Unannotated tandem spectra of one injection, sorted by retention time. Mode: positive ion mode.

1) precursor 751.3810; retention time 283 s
mzs <- c(136.0530, 437.1897, 559.7453, 560.2447, 729.3665, 729.8680, 730.3658, 742.3719, 742.8759, 751.3776)
intensities <- c(8.06, 9.19, 10.48, 11.61, 20.26, 12.87, 11.74, 8.69, 12.03, 100.00)

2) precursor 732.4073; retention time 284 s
mzs <- c(70.0365, 102.0295, 115.0628, 136.0539, 198.1070, 226.1039, 254.2341, 356.2713, 384.2665, 732.4062)
intensities <- c(28.39, 49.37, 79.98, 90.77, 22.36, 100.00, 29.79, 24.67, 42.97, 32.50)

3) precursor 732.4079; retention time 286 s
mzs <- c(102.0298, 115.0627, 136.0539, 148.9913, 226.1041, 254.2349, 356.2739, 384.2648, 622.0265, 644.0106)
intensities <- c(59.96, 100.00, 71.83, 26.42, 88.57, 33.28, 26.49, 39.09, 50.68, 74.90)

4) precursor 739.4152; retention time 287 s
mzs <- c(102.0298, 115.0630, 136.0539, 198.1073, 226.1034, 268.2504, 370.2882, 398.2835, 540.7683, 739.4136)
intensities <- c(36.30, 60.84, 73.88, 23.11, 100.00, 30.00, 27.83, 59.42, 23.90, 42.72)

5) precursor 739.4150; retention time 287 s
mzs <- c(70.0365, 102.0299, 115.0627, 136.0539, 198.1069, 226.1035, 268.2506, 370.2885, 398.2834, 739.4139)
intensities <- c(20.57, 44.07, 79.25, 86.43, 20.13, 100.00, 28.59, 25.20, 45.19, 32.93)

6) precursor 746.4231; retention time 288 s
mzs <- c(102.0294, 115.0629, 136.0539, 198.1070, 226.1039, 356.2695, 384.2677, 554.7849, 555.2856, 746.4216)
intensities <- c(35.33, 47.51, 29.44, 24.58, 100.00, 23.73, 47.58, 30.71, 25.88, 30.08)

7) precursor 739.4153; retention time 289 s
mzs <- c(70.0360, 102.0300, 115.0627, 136.0543, 198.1068, 226.1040, 268.2507, 370.2885, 398.2826, 739.4168)
intensities <- c(26.20, 49.24, 81.01, 82.57, 20.65, 100.00, 36.96, 30.32, 51.17, 39.23)

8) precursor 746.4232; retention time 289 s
mzs <- c(102.0302, 115.0628, 136.0543, 198.1068, 226.1040, 254.2346, 384.2675, 554.7836, 555.2866, 746.4226)
intensities <- c(30.20, 57.96, 37.62, 23.25, 100.00, 25.17, 49.29, 25.81, 22.94, 27.00)

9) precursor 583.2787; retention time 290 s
mzs <- c(371.2276, 372.2338, 423.2968, 441.3081, 442.3089, 467.2866, 485.2986, 486.3024, 487.3058, 558.0162)
intensities <- c(3.70, 2.57, 2.20, 10.01, 3.89, 3.00, 100.00, 41.67, 5.10, 7.92)

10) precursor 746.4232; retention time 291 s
mzs <- c(70.0361, 102.0304, 115.0631, 136.0543, 198.1065, 226.1040, 254.2342, 356.2727, 384.2673, 554.7819)
intensities <- c(17.68, 30.13, 61.23, 35.57, 22.64, 100.00, 22.29, 18.69, 29.20, 20.80)

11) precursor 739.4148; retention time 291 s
mzs <- c(70.0366, 102.0303, 115.0628, 136.0544, 226.1044, 268.2519, 370.2907, 380.2720, 398.2846, 644.0108)
intensities <- c(24.85, 43.82, 73.93, 87.79, 100.00, 30.83, 27.20, 48.66, 65.87, 44.53)

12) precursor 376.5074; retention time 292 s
mzs <- c(98.9508, 130.9797, 148.9909, 167.0041, 223.0350, 255.2172, 256.2243, 315.1490, 320.2456, 333.1547)
intensities <- c(7.91, 22.41, 13.84, 9.95, 15.10, 100.00, 13.66, 7.67, 25.63, 16.66)

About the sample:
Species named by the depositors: Skin microbe isolates
MS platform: impact HD
This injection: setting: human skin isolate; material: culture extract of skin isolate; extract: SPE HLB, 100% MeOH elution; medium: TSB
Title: Human Skin Microbiome Isolates
Tags: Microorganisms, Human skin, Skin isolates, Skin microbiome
